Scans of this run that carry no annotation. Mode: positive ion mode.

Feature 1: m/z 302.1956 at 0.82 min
abundant (over 25%)	123.045,154.095,157.083,157.115,221.056,283.024,285.081,302.199
less abundant (5 to 25%)	102.087,141.049,195.114,207.141,240.020,242.991,249.765,267.157,279.074,287.014

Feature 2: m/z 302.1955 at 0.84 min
abundant (over 25%)	128.108,157.088,162.082,302.196
less abundant (5 to 25%)	101.025,102.094,124.118,127.069,153.085,192.997,202.108,217.124,221.068,227.934,258.098,265.010,275.079,284.157

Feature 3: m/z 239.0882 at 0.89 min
abundant (over 25%)	85.064,150.050,222.118,229.045,239.087
less abundant (5 to 25%)	86.104,88.041,120.081,148.003,163.085,179.062,181.048,192.053,194.120,221.075,221.193

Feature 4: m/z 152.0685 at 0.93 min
abundant (over 25%)	95.051,117.084,119.074,124.976,125.010,125.063,125.099,129.031,135.102

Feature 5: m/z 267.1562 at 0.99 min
abundant (over 25%)	267.158
less abundant (5 to 25%)	124.025,130.050,135.117,148.115,177.060,194.120,207.059,208.106,222.186,224.102,231.136,243.026,249.058,251.171,265.231
low abundance (up to 5%)	136.989

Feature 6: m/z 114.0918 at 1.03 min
abundant (over 25%)	114.092
less abundant (5 to 25%)	97.061

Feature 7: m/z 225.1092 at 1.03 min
abundant (over 25%)	111.082,113.091,178.073,201.059,207.141,209.152,225.109
less abundant (5 to 25%)	137.958,165.059,173.128,180.992,181.054,197.083,197.934,199.064,202.031,209.124

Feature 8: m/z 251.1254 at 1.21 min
abundant (over 25%)	198.935,219.036,251.127
less abundant (5 to 25%)	88.039,172.097,175.001,187.008,188.096,206.118,207.075,207.115,214.127,231.259,233.016,233.037,234.947,235.155

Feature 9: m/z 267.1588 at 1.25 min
abundant (over 25%)	112.972,129.993,197.002,267.155
less abundant (5 to 25%)	97.970,139.057,139.144,149.982,153.051,163.003,169.082,200.030,207.064,214.011,215.029,226.017,231.111,249.146

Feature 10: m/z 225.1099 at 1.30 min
abundant (over 25%)	114.092,225.108
less abundant (5 to 25%)	99.043,99.079,112.957,138.061,144.013,160.077,183.854,184.097,185.193,189.165,190.975,207.064,207.125,209.077,209.118,209.152

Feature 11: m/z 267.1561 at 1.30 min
abundant (over 25%)	109.099,267.154
less abundant (5 to 25%)	87.031,131.975,136.074,147.045,150.956,153.060,153.080,156.995,165.136,171.995,207.044,209.115,244.023,246.074,248.096,249.148

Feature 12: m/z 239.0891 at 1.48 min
abundant (over 25%)	239.090
less abundant (5 to 25%)	113.956,117.049,120.039,163.069,200.026,222.079,223.053

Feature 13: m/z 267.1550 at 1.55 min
abundant (over 25%)	174.988,199.073,203.063,213.088,218.044,244.020,244.089,267.158
less abundant (5 to 25%)	126.088,127.109,149.098,180.101,192.959,207.093,231.084,233.071,239.050,250.944

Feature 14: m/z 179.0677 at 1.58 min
abundant (over 25%)	118.990,137.064,170.016,179.068
less abundant (5 to 25%)	99.027,141.960,156.938,161.079

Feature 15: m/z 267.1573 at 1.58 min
abundant (over 25%)	267.158
less abundant (5 to 25%)	97.060,131.969,137.057,162.135,179.111,207.081,209.125,229.036,229.986,233.156,241.058,244.030,249.111,249.155,250.941,251.190

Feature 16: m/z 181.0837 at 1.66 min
abundant (over 25%)	181.081
less abundant (5 to 25%)	95.051,135.080,141.955,159.969,163.077,164.078,165.062,177.964

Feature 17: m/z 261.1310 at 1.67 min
abundant (over 25%)	186.050,196.030,203.071,224.170,228.159,230.990,245.132,261.129
less abundant (5 to 25%)	125.056,139.116,149.098,207.135,217.071,229.042,235.078,237.046,242.169,254.931

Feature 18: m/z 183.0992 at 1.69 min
abundant (over 25%)	183.097
less abundant (5 to 25%)	85.028,95.047,113.965,125.065,136.954,141.955,148.971,149.093,153.058,154.137,159.969,165.090,167.118,167.174,177.956,177.981,179.975

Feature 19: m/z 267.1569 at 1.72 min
abundant (over 25%)	116.073,204.032,218.079,227.015,244.023,263.033,267.158
less abundant (5 to 25%)	101.023,181.051,209.118,248.037,249.145,251.177,251.202,251.237,263.078

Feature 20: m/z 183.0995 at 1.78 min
abundant (over 25%)	159.967,183.099
less abundant (5 to 25%)	85.067,95.049,106.942,109.067,109.090,113.963,123.045,123.082,131.978,147.081,149.098,163.966,165.092,166.965,167.107,177.982

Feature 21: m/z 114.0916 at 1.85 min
abundant (over 25%)	114.091
less abundant (5 to 25%)	91.103

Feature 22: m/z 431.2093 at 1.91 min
abundant (over 25%)	111.081,130.050,201.055,257.152,258.158,269.112,275.158,329.113,415.121
less abundant (5 to 25%)	124.009,147.074,183.044,185.019,227.037,233.077,239.136,276.163,371.121

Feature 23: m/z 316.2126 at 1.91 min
abundant (over 25%)	114.090,149.061,176.096,177.104,213.041,216.126,231.054,233.052,257.128
less abundant (5 to 25%)	115.039,172.008,184.167,191.027,245.113,246.084,280.069,288.033,300.195

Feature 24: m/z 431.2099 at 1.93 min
abundant (over 25%)	111.081,129.063,147.078,183.043,201.052,257.150,275.160,327.136,373.103
less abundant (5 to 25%)	219.062,233.078,258.154,259.154,268.097,269.079,312.082,329.115,415.108

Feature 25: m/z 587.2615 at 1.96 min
abundant (over 25%)	219.062,226.127,241.757,279.133,297.138,313.117,349.144,404.183,450.176,587.256
less abundant (5 to 25%)	141.089,183.047,243.789,270.091,297.162,316.170,329.109,329.137

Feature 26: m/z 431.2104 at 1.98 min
abundant (over 25%)	111.080,130.051,257.150,258.151,275.160
less abundant (5 to 25%)	129.067,147.075,183.045,185.025,201.053,219.067,221.046,239.138,240.127,245.045,268.095,269.083,329.115

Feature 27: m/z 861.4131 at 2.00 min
abundant (over 25%)	146.062,215.031,269.078,270.090,279.074,310.104,315.099,329.111,371.126,415.122,459.178,501.185,502.187,587.176,587.265,588.204,588.267,589.273

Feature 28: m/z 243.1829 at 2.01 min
abundant (over 25%)	102.092,123.114,165.092,243.182
less abundant (5 to 25%)	103.095,121.098,128.108,149.094,167.117,176.080,182.116,183.096,185.025,205.032,221.056,225.114,225.179,234.084

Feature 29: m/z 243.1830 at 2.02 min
abundant (over 25%)	102.092,243.183
less abundant (5 to 25%)	83.089,95.086,100.045,103.094,104.088,123.095,123.118,124.122,127.046,128.128,132.030,143.102,168.068,184.172,207.138,227.127

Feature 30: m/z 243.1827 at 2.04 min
abundant (over 25%)	102.092,123.119,186.075,243.185
less abundant (5 to 25%)	86.093,101.059,103.093,115.075,125.125,128.109,141.117,143.110,165.018,175.111,183.096,207.135,227.093,227.123

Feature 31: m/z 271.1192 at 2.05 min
abundant (over 25%)	251.167,253.112,271.119
less abundant (5 to 25%)	133.021,144.097,163.079,169.062,174.966,181.072,184.076,185.071,194.058,197.060,209.073,226.142,228.030,229.123,261.133

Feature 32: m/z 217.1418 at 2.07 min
abundant (over 25%)	102.061,109.103,130.092,157.090,170.153,172.165,181.046,183.034,183.102,199.059,199.095,200.083,201.112,217.143
less abundant (5 to 25%)	132.067,136.921,142.124

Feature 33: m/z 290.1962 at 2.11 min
abundant (over 25%)	290.196
less abundant (5 to 25%)	85.026,121.042,123.042,130.072,139.044,145.050,172.099,179.004,207.066,213.110,215.074,221.112,237.055,243.022,267.059,271.090,271.136

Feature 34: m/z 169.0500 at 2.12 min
abundant (over 25%)	125.058,137.061,138.054,146.963,151.073,169.047
less abundant (5 to 25%)	113.059,123.082,126.058,127.093,149.945,151.022,156.058

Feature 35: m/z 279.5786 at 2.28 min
abundant (over 25%)	123.080,126.069,172.020,185.084,259.064,263.091,268.070,277.076
less abundant (5 to 25%)	127.042,145.052,153.026,169.027,181.112,213.010,213.064,219.012,234.114,263.129

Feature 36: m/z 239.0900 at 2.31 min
abundant (over 25%)	95.039,139.078,140.043,160.102,177.088,193.052,229.110,239.090
less abundant (5 to 25%)	124.080,137.035,151.066,163.075,179.108,181.091,202.107,221.074,221.130,237.110

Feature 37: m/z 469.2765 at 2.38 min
abundant (over 25%)	241.140,251.126
less abundant (5 to 25%)	149.066,175.122,180.080,181.051,182.053,182.073,216.151,228.102,237.095,247.062,250.069,285.161,291.141,371.045,419.182,450.223

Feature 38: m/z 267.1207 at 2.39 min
abundant (over 25%)	267.118
less abundant (5 to 25%)	123.082,124.043,139.040,162.111,165.099,167.109,173.101,179.109,182.092,191.091,192.143,195.099,197.121,209.106,230.031,231.101,232.135

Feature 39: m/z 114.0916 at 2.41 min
abundant (over 25%)	114.091
less abundant (5 to 25%)	114.133,114.163

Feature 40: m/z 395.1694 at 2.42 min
abundant (over 25%)	207.092,209.077,210.085
less abundant (5 to 25%)	151.074,160.062,197.113,208.053,211.093,212.123,215.148,226.109,230.091,251.125,281.144,301.071,301.185,325.163,393.225

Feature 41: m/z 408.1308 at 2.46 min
abundant (over 25%)	110.032,125.039,137.071,152.111,210.144,235.134,237.043,237.105,250.078,251.076,268.086,274.158,278.160,319.682,321.129,323.120,365.119,408.136

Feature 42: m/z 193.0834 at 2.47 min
abundant (over 25%)	83.084,95.086,120.083,157.075,161.089,163.072,167.084,169.054,174.959,175.090,184.065,193.084

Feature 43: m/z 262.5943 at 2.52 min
abundant (over 25%)	105.068,121.067,137.056,167.053,168.053,169.092,175.072,177.006,181.037,182.062,187.111,197.064,208.105,217.122,235.839,244.166,248.137,251.084

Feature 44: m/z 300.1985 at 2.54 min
abundant (over 25%)	102.092,193.138,202.107,216.124,300.199
less abundant (5 to 25%)	101.021,123.113,124.123,131.078,138.105,143.066,144.064,159.066,194.144,209.092,240.135,255.103,283.261

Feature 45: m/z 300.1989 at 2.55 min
abundant (over 25%)	102.093,123.116,193.139,202.107,245.118,300.199
less abundant (5 to 25%)	103.091,122.063,147.084,149.058,184.105,202.068,203.070,206.137,209.114,216.148,228.118,265.147

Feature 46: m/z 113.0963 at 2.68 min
abundant (over 25%)	93.073,94.919,95.043,95.085,96.089,113.099

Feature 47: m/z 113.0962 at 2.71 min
abundant (over 25%)	95.092

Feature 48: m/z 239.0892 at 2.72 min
abundant (over 25%)	239.090
less abundant (5 to 25%)	220.107,221.114
low abundance (up to 5%)	95.084,142.072,151.115,165.850,169.082,169.139,175.033,175.069,177.091,179.111,188.044,189.089,190.081,190.103,221.077

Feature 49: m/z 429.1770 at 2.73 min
abundant (over 25%)	227.126,251.132
less abundant (5 to 25%)	97.024,167.102,171.085,175.106,176.104,179.100,201.090,218.079,225.114,233.074,253.141,309.208,319.106,342.674,366.205,427.218

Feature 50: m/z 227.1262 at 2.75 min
abundant (over 25%)	139.109,209.151,227.125
less abundant (5 to 25%)	105.031,111.077,123.085,131.000,147.117,149.059,149.124,167.138,173.062,186.978,190.914,193.130,203.034,210.158,211.098

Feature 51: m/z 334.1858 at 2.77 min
abundant (over 25%)	113.060,172.060,232.099,321.101,334.182
less abundant (5 to 25%)	116.071,123.042,147.033,167.109,215.136,225.054,275.087,275.138,284.052,289.177,292.097,296.079,317.095

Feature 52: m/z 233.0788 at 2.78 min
abundant (over 25%)	161.097,162.112,181.054,197.074,198.124,199.062,217.077,217.109,233.079
less abundant (5 to 25%)	111.046,125.938,128.921,137.059,156.136,168.081,197.133,221.047,231.129

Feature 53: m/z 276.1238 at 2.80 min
abundant (over 25%)	111.080
less abundant (5 to 25%)	97.990,112.087,113.000,113.070,113.089,115.108,169.057,192.072,202.088,221.043,241.140,246.096,251.105,257.072,269.118,274.152,274.211

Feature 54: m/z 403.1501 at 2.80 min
abundant (over 25%)	111.080,113.074,129.066,251.106,257.148,287.128
less abundant (5 to 25%)	147.077,148.076,167.070,220.083,246.107,269.114,287.092,288.091,313.110,316.054,337.144,401.251

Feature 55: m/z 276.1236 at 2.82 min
abundant (over 25%)	111.081,243.159,269.119
less abundant (5 to 25%)	99.043,111.063,112.093,113.087,129.090,151.039,178.102,202.113,215.128,215.174,221.042,228.081,241.144,270.082,271.205

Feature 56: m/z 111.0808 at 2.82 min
abundant (over 25%)	111.081
less abundant (5 to 25%)	74.975

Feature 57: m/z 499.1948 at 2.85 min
abundant (over 25%)	111.079,116.066,123.034,138.061,139.081,161.064,232.068,241.102,243.075,265.107,269.143,283.153,284.139,311.183,382.155,497.231,499.191
less abundant (5 to 25%)	173.059

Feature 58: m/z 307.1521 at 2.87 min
abundant (over 25%)	307.150
less abundant (5 to 25%)	143.104,175.075,181.047,187.106,192.121,193.119,203.115,220.083,223.080,224.000,231.123,249.122,265.143,276.038,288.071,289.138,292.107

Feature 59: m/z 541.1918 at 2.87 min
abundant (over 25%)	181.050,283.148
less abundant (5 to 25%)	95.041,145.100,193.091,211.095,223.096,242.079,265.108,285.158,297.154,307.117,311.151,339.178,343.106,385.140,416.211,524.239

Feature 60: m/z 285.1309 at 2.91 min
abundant (over 25%)	285.128
less abundant (5 to 25%)	99.047,101.037,147.084,177.202,184.097,203.069,205.123,209.121,224.111,241.200,243.078,263.091,267.126,267.158,267.194,268.147,278.050

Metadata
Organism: Homo sapiens
Acquired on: maXis
Method: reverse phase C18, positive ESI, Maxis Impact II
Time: Week 8
Material: skin swab, armpit
Clinical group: healthy
Data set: Lululemon clothes study
